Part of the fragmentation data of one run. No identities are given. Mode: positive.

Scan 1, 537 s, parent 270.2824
Mz 169.1509 Int 8
Mz 175.0985 Int 8
Mz 194.0983 Int 7
Mz 225.1240 Int 5
Mz 228.2256 Int 7
Mz 251.1966 Int 6
Mz 253.2491 Int 7
Mz 270.2821 Int 100

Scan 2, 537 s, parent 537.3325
Mz 157.1012 Int 8
Mz 178.9671 Int 8
Mz 281.2995 Int 24
Mz 282.2792 Int 100
Mz 283.2851 Int 24
Mz 299.3033 Int 11
Mz 365.1708 Int 9
Mz 477.2969 Int 16
Mz 478.2984 Int 11
Mz 535.2988 Int 9

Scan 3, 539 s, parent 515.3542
Mz 80.9436 Int 9
Mz 181.0675 Int 10
Mz 181.9590 Int 10
Mz 186.9489 Int 9
Mz 235.1322 Int 10
Mz 283.2665 Int 10
Mz 287.8808 Int 9
Mz 512.4984 Int 12
Mz 513.3704 Int 9
Mz 515.3584 Int 100

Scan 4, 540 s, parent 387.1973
Mz 81.0696 Int 9
Mz 109.0646 Int 11
Mz 137.0970 Int 10
Mz 179.9832 Int 7
Mz 255.1200 Int 9
Mz 341.1946 Int 18
Mz 385.1473 Int 8
Mz 385.2578 Int 55
Mz 385.2996 Int 22
Mz 387.1977 Int 100

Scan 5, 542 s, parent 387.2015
Mz 87.0415 Int 9
Mz 107.9644 Int 7
Mz 150.0962 Int 11
Mz 338.0690 Int 6
Mz 341.1833 Int 15
Mz 342.2457 Int 10
Mz 384.9774 Int 8
Mz 385.2533 Int 36
Mz 385.2882 Int 24
Mz 387.1977 Int 100

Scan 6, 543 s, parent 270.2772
Mz 120.0612 Int 78
Mz 177.9617 Int 100
Mz 214.1250 Int 56

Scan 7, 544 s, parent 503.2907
Mz 100.9840 Int 47
Mz 117.0879 Int 55
Mz 282.3023 Int 49
Mz 300.1558 Int 61
Mz 311.3019 Int 51
Mz 367.1561 Int 47
Mz 444.2553 Int 49
Mz 457.2776 Int 55
Mz 501.3149 Int 100
Mz 501.4880 Int 61

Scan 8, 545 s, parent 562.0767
Mz 265.2516 Int 70
Mz 282.2760 Int 100
Mz 283.2653 Int 39
Mz 309.3296 Int 27
Mz 310.3114 Int 67
Mz 327.3369 Int 25
Mz 559.3804 Int 95
Mz 559.5143 Int 30
Mz 560.3911 Int 45
Mz 560.5214 Int 44

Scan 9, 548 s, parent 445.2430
Mz 107.9383 Int 8
Mz 107.9695 Int 7
Mz 160.0375 Int 7
Mz 163.1490 Int 9
Mz 399.2347 Int 10
Mz 401.3475 Int 7
Mz 427.2086 Int 7
Mz 443.2888 Int 26
Mz 443.3319 Int 10
Mz 445.2444 Int 100

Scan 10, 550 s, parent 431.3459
Mz 98.9816 Int 24
Mz 165.0603 Int 21
Mz 167.0717 Int 51
Mz 177.0943 Int 14
Mz 205.1201 Int 13
Mz 221.1178 Int 13
Mz 429.2798 Int 44
Mz 429.3213 Int 19
Mz 429.3685 Int 20
Mz 431.3499 Int 100

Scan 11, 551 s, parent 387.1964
Mz 140.1102 Int 6
Mz 182.1601 Int 7
Mz 209.0074 Int 7
Mz 340.3481 Int 15
Mz 355.0403 Int 9
Mz 369.0539 Int 7
Mz 371.2290 Int 13
Mz 385.2614 Int 49
Mz 385.2961 Int 18
Mz 387.1991 Int 100

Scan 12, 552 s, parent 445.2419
Mz 83.0870 Int 6
Mz 225.0428 Int 11
Mz 334.2330 Int 7
Mz 359.0395 Int 10
Mz 399.2305 Int 21
Mz 429.3009 Int 8
Mz 430.3444 Int 7
Mz 443.3000 Int 14
Mz 443.3427 Int 29
Mz 445.2399 Int 100

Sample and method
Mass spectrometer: maXis
Study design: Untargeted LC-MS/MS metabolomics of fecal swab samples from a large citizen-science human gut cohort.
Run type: blank
Data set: AmericanGut3K dataset
